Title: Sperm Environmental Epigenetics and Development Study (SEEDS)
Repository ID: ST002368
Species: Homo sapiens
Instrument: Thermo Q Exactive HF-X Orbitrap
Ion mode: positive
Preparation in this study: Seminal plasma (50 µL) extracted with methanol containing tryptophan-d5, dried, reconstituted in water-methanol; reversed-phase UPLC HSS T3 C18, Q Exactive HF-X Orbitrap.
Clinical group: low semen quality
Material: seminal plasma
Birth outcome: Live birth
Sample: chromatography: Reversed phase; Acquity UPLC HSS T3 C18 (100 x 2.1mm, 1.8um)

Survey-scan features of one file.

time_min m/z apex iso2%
6.75 486.2763 1.3e7 -
6.75 612.5855 1.1e7 -
6.75 486.0257 1.1e7 -
6.75 612.3348 8.3e6 -
6.75 215.1254 5.2e6 -
6.75 698.7514 2.5e6 -
6.75 486.7782 2.2e6 -
6.75 805.4011 2.1e6 -
6.75 805.2005 1.9e6 -
6.75 698.9518 1.8e6 -
6.75 604.8032 1.2e6 -
6.75 699.1518 1.0e6 -
6.75 671.1664 9.7e5 -
6.75 718.5780 9.3e5 -
6.77 118.1227 1.7e7 -
6.80 173.0289 2.0e7 -
6.80 715.7606 8.1e6 -
6.80 715.9610 7.1e6 -
6.80 716.1618 4.8e6 -
6.80 776.6419 4.0e6 -
6.80 715.5600 3.4e6 -
6.80 621.7146 2.6e6 -
6.80 776.3904 2.5e6 -
6.80 894.4495 2.2e6 -
6.80 894.7001 1.9e6 -
6.80 621.9157 1.4e6 -
6.80 596.8024 1.2e6 -
6.82 163.9767 1.7e7 -
6.82 132.9583 1.2e7 -
6.82 758.6183 2.4e6 -
6.82 83.0216 1.1e6 -
6.82 715.3531 1.0e6 -
6.82 669.0979 1.0e6 -
6.85 486.7803 5.4e6 -
6.85 487.0306 3.3e6 -
6.88 140.0683 3.3e6 -
6.88 688.0837 2.6e6 -
6.88 704.3469 1.9e6 -
6.88 776.5899 1.1e6 -
6.90 805.3974 2.4e6 -
6.90 153.0339 1.3e6 -
6.90 604.5523 1.2e6 -
6.90 671.5002 1.1e6 -
6.93 215.1254 1.3e7 -
6.93 547.7825 9.9e6 -
6.93 166.9849 9.3e6 -
6.93 547.5318 8.4e6 -
6.93 500.7804 5.2e6 -
6.93 500.5299 4.2e6 -
6.93 588.3126 3.8e6 -
6.93 730.0413 3.6e6 -
6.93 730.3751 2.1e6 -
6.93 607.8186 1.3e6 -
6.96 125.0390 4.2e6 -
6.96 716.3598 2.7e6 -
6.96 716.5592 1.4e6 -
6.96 894.9485 1.3e6 -
6.96 676.8321 1.1e6 -
6.98 569.5407 1.5e6 -
6.98 569.2899 1.2e6 -
6.98 498.7708 1.1e6 -
7.01 486.2764 8.5e6 -
7.01 486.0257 8.3e6 -
7.01 683.3489 7.5e6 -
7.01 758.8690 3.7e6 -
7.01 758.6182 2.4e6 -
7.01 358.1972 1.5e6 -
7.04 501.0334 3.7e6 -
7.04 501.2838 3.6e6 -
7.04 272.1854 2.1e6 -
7.04 805.5951 2.0e6 -
7.04 805.7955 2.0e6 -
7.04 608.0706 1.2e6 -
7.04 810.4027 1.2e6 -
7.04 671.3313 9.3e5 -
7.06 552.2544 2.3e6 -
7.06 552.5051 2.2e6 -
7.06 806.1953 1.1e6 -
7.08 664.6910 2.2e6 -
7.08 548.2956 2.1e6 -
7.08 578.0365 1.5e6 -
7.08 122.9750 1.2e6 -
7.11 486.5297 7.7e6 -
7.11 486.7805 7.3e6 -
7.11 193.0836 3.8e6 -
7.11 563.3079 3.1e6 -
7.11 668.8408 2.2e6 -
7.11 805.9951 1.9e6 -
7.11 648.3690 1.3e6 -
7.11 578.2867 1.0e6 -
7.14 854.4229 1.3e7 -
7.14 132.9583 1.2e7 -
7.14 577.7671 4.1e6 -
7.14 583.6407 2.2e6 -
7.14 437.9820 1.5e6 -
7.14 548.2792 1.1e6 -
7.14 549.5259 1.1e6 -
7.16 776.3869 7.9e6 -
7.16 737.1207 4.2e6 -
7.16 589.8978 3.6e6 -
7.16 737.3713 3.3e6 -
7.16 277.1182 2.6e6 -
7.16 590.0984 2.5e6 -
7.16 766.9816 1.1e6 -
7.16 766.7812 1.1e6 -
7.16 766.5806 9.3e5 -
7.19 173.0288 2.1e7 -
7.19 139.0730 1.9e7 -
7.19 118.1227 1.8e7 -
7.19 196.0029 1.3e7 -
7.19 506.2864 5.7e6 -
7.21 712.3675 2.3e7 -
7.21 211.1441 3.4e6 -
7.21 657.3675 1.6e6 -
7.21 188.0706 1.2e6 -
7.24 206.0812 8.3e6 -
7.24 849.4170 5.1e6 -
7.24 849.6675 5.0e6 -
7.24 526.5101 3.1e6 -
7.24 849.1660 2.5e6 -
7.24 526.2594 2.2e6 -
7.27 737.8823 5.8e6 -
7.27 486.2722 4.4e6 -
7.27 548.0440 4.2e6 -
7.27 547.7930 3.2e6 -
7.27 737.7149 2.4e6 -
7.27 810.6002 1.1e6 -
7.29 738.0493 6.1e6 -
7.29 885.4580 5.3e6 -
7.29 885.6585 5.2e6 -
7.29 885.2575 5.1e6 -
7.29 738.3836 3.5e6 -
7.29 885.8592 3.5e6 -
7.29 745.3869 3.4e6 -
7.29 745.2199 3.2e6 -
7.29 894.4638 2.7e6 -
7.29 894.0627 2.7e6 -
7.29 885.0568 2.1e6 -
7.29 745.7213 2.0e6 -
7.29 546.7615 2.0e6 -
7.29 794.0033 1.7e6 -
7.29 632.7575 1.7e6 -
7.29 632.9006 1.7e6 -
7.29 632.6139 1.6e6 -
7.29 633.0435 1.1e6 -
7.32 506.2863 1.3e7 -
7.32 953.9783 3.7e6 -
7.32 590.0945 3.4e6 -
7.32 737.3664 3.3e6 -
7.32 894.2634 2.8e6 -
7.32 737.6169 2.8e6 -
7.32 590.2945 2.6e6 -
7.32 953.8115 2.6e6 -
7.32 589.8941 2.2e6 -
7.32 657.1168 1.8e6 -
7.32 794.2036 1.8e6 -
7.32 590.4953 1.6e6 -
7.32 817.8392 1.5e6 -
7.32 817.9824 1.4e6 -
7.32 794.4030 1.3e6 -
7.32 894.6625 1.3e6 -
7.32 639.0467 1.1e6 -
7.32 656.8659 1.1e6 -
7.32 745.0535 1.0e6 -
7.32 894.8647 9.8e5 -
7.35 807.4125 8.3e6 -
7.35 239.0889 7.6e6 -
7.35 637.0646 5.2e6 -
7.35 609.8158 3.6e6 -
7.35 848.7501 3.0e6 -
7.35 877.9333 1.8e6 -
7.35 877.7667 1.8e6 -
7.35 217.1068 1.3e6 -
7.35 878.4339 1.2e6 -
7.37 173.0288 2.2e7 -
7.37 163.9766 1.8e7 -
7.37 118.9791 1.2e7 -
7.37 73.0648 7.1e6 -
7.37 392.1814 5.1e6 -
7.37 624.7216 4.9e6 -
7.37 624.5210 3.0e6 -
7.37 548.2961 2.6e6 -
7.37 548.5470 2.1e6 -
7.37 780.3996 1.6e6 -
7.37 520.9368 1.3e6 -
7.37 814.4040 1.2e6 -
7.37 520.7691 1.2e6 -
7.37 810.8011 9.8e5 -
7.37 226.1413 9.6e5 -
7.40 743.1296 3.1e6 -
7.40 594.9053 2.8e6 -
7.40 595.1060 1.9e6 -
7.40 742.8789 1.9e6 -
7.43 139.0730 1.7e7 -
7.43 594.7050 3.1e6 -
7.43 554.7799 2.4e6 -
7.43 487.0255 2.3e6 -
7.43 954.8119 1.3e6 -
7.43 487.2765 1.2e6 -
7.45 572.0961 4.3e6 -
7.45 571.8959 4.1e6 -
7.45 625.1238 3.9e6 -
7.45 954.4787 3.3e6 -
7.45 708.8553 2.9e6 -
7.45 625.3245 2.8e6 -
7.45 567.2855 2.3e6 -
7.45 954.6455 2.3e6 -
7.45 708.6049 2.0e6 -
7.45 567.4862 1.7e6 -
7.45 211.1441 1.7e6 -
7.45 521.1041 1.1e6 -
7.48 546.2597 7.5e6 -
7.48 624.9227 4.4e6 -
7.48 780.6504 2.9e6 -
7.48 780.9018 2.6e6 -
7.51 606.3077 1.6e7 -
7.51 636.8139 1.6e7 -
7.51 606.0569 1.3e7 -
7.51 606.8091 5.8e6 -
7.51 807.7404 3.2e6 -
7.53 500.2595 2.2e6 -
7.53 781.6549 9.4e5 -
7.56 166.9849 1.0e7 -
7.56 598.3197 3.1e6 -
7.56 595.1017 2.4e6 -
7.56 363.6888 2.2e6 -
7.56 595.3027 2.0e6 -
7.59 617.3142 9.4e6 -
7.59 833.4131 3.2e6 -
7.59 661.1308 1.5e6 -
7.59 826.4108 1.2e6 -
7.59 672.3708 1.2e6 -
7.59 661.3304 1.1e6 -
7.61 606.3076 1.7e7 -
7.61 606.0569 1.3e7 -
7.61 833.7471 1.0e7 -
7.61 833.5799 7.7e6 -
7.61 807.7403 4.4e6 -
7.64 740.9795 9.8e6 -
7.64 741.1800 8.8e6 -
7.64 741.3804 6.7e6 -
7.64 740.7790 4.3e6 -
7.64 741.5813 3.9e6 -
7.64 743.3754 3.5e6 -
7.64 743.6258 3.1e6 -
7.64 594.9014 3.1e6 -
7.66 163.9766 1.9e7 -
7.66 577.7967 1.7e7 -
7.66 651.3237 1.3e7 -
7.66 578.0473 1.1e7 -
7.66 508.3019 8.2e6 -
7.66 749.7845 5.7e6 -
7.66 714.8647 5.6e6 -
7.66 578.2978 5.0e6 -
7.66 770.0603 4.7e6 -
7.66 572.0928 4.6e6 -
7.66 749.9850 4.2e6 -
7.66 572.2935 4.2e6 -
7.66 571.8924 3.7e6 -
7.66 750.1859 3.7e6 -
7.66 714.6138 3.7e6 -
7.66 609.8108 3.2e6 -
7.66 609.5605 3.0e6 -
7.66 749.5841 2.6e6 -
7.66 572.4940 2.4e6 -
7.66 689.0968 2.1e6 -
7.66 750.3865 2.1e6 -
7.66 572.6929 1.3e6 -
7.66 812.4133 1.0e6 -
7.69 226.1049 9.4e6 -
7.69 197.0784 5.2e6 -
7.69 153.1274 2.6e6 -
7.71 204.1230 8.3e6 -
7.71 553.9436 6.9e6 -
7.74 613.3123 1.6e7 -
7.74 777.1464 6.2e6 -
7.74 624.9103 5.3e6 -
7.74 598.0682 3.6e6 -
7.74 777.3969 3.5e6 -
7.74 598.3193 3.0e6 -
7.74 777.6466 1.4e6 -
7.74 620.7004 9.8e5 -
7.77 850.1129 1.1e7 -
7.77 625.1107 4.1e6 -
7.77 640.3285 3.7e6 -
7.77 607.0551 3.5e6 -
7.77 645.3230 1.2e6 -
7.79 665.5499 1.8e7 -
7.79 665.7505 1.8e7 -
7.79 665.9512 1.1e7 -
7.79 832.1878 4.3e6 -
7.79 598.8217 3.6e6 -
7.79 513.2580 1.8e6 -
7.79 672.1184 1.5e6 -
7.79 671.3518 1.3e6 -
7.79 671.6031 1.1e6 -
7.79 797.7588 1.1e6 -
7.79 689.3469 9.7e5 -
7.84 173.0288 2.1e7 -
7.84 213.1096 1.3e6 -
7.87 553.9437 6.2e6 -
7.87 651.8202 2.5e6 -
7.87 623.4943 1.8e6 -
7.87 623.6944 1.7e6 -
7.87 771.1321 1.7e6 -
7.87 775.3740 1.6e6 -
7.87 671.1010 1.5e6 -
7.87 778.8649 1.5e6 -
7.87 623.2937 1.5e6 -
7.87 1020.8492 1.3e6 -
7.87 623.8949 1.3e6 -
7.87 652.0710 1.2e6 -
7.90 657.3325 2.9e7 -
7.90 362.1683 6.9e6 -
7.90 340.1864 5.9e6 -
7.90 497.6202 5.5e6 -
7.90 658.0844 4.4e6 -
7.90 649.9288 1.1e6 -
7.92 402.2365 4.5e6 -
7.92 618.5208 3.2e6 -
7.92 700.1433 2.3e6 -
7.92 245.1283 1.4e6 -
7.95 134.9965 7.4e6 -
7.97 638.0825 7.0e6 -
7.97 637.8317 4.7e6 -
7.97 700.3948 2.1e6 -
7.97 555.2839 1.6e6 -
7.97 317.1357 1.3e6 -
7.97 598.7948 1.1e6 -
7.97 225.0432 9.7e5 -
7.97 599.0453 9.4e5 -
8.00 173.0288 1.9e7 -
8.00 498.2908 2.2e6 -
8.05 618.1193 1.9e7 -
8.05 628.3020 3.0e6 -
8.05 777.1416 2.8e6 -
8.05 625.1076 2.8e6 -
8.05 85.7364 2.5e6 -
8.05 628.1009 2.4e6 -
8.05 85.7642 2.0e6 -
8.05 628.5021 2.0e6 -
8.05 776.8911 2.0e6 -
8.05 625.5088 1.9e6 -
8.05 625.3082 1.9e6 -
8.05 784.8752 1.8e6 -
8.05 785.1256 1.7e6 -
8.05 624.9068 1.6e6 -
8.05 627.9004 1.4e6 -
8.05 1028.8612 1.2e6 -
8.05 621.9144 1.1e6 -
8.05 621.7138 1.0e6 -
8.08 717.1171 2.1e7 -
8.08 716.8664 1.4e7 -
8.08 363.1775 8.8e6 -
8.08 717.6185 8.8e6 -
8.08 657.5788 5.5e6 -
8.08 657.3280 4.1e6 -
8.08 665.7469 3.7e6 -
8.08 731.3724 3.3e6 -
8.08 682.8406 3.1e6 -
8.08 781.1323 2.1e6 -
8.08 731.1216 2.1e6 -
8.08 666.1480 2.1e6 -
8.08 682.5899 1.9e6 -
8.08 628.7026 1.8e6 -
8.08 831.9321 1.7e6 -
8.08 780.8816 1.2e6 -
8.08 666.3484 9.5e5 -
8.11 166.9849 1.2e7 -
8.13 635.0798 2.4e7 -
8.13 407.2039 1.3e7 -
8.13 207.0991 5.6e6 -
8.13 644.0654 2.4e6 -
8.13 648.0584 2.4e6 -
8.13 167.1067 2.4e6 -
8.13 640.3246 2.4e6 -
8.13 70.5070 2.1e6 -
8.13 644.3157 2.0e6 -
8.13 853.0975 1.7e6 -
8.13 185.1172 1.3e6 -
8.13 70.5347 1.3e6 -
8.13 853.4323 1.0e6 -
8.13 136.0758 9.9e5 -
8.16 634.0816 2.9e7 -
8.16 584.7934 2.6e7 -
8.16 779.3890 1.8e7 -
8.16 845.4368 1.5e7 -
8.16 638.0824 1.2e7 -
8.16 637.8319 8.0e6 -
8.16 163.0753 4.1e6 -
8.16 638.5829 3.7e6 -
8.16 497.9481 3.1e6 -
8.16 850.4410 3.0e6 -
8.16 699.8902 2.0e6 -
8.16 648.3082 1.8e6 -
8.16 752.3676 1.7e6 -
8.16 752.1174 1.1e6 -
8.16 640.5741 1.0e6 -
8.19 693.6784 2.8e6 -
8.19 694.0125 1.3e6 -
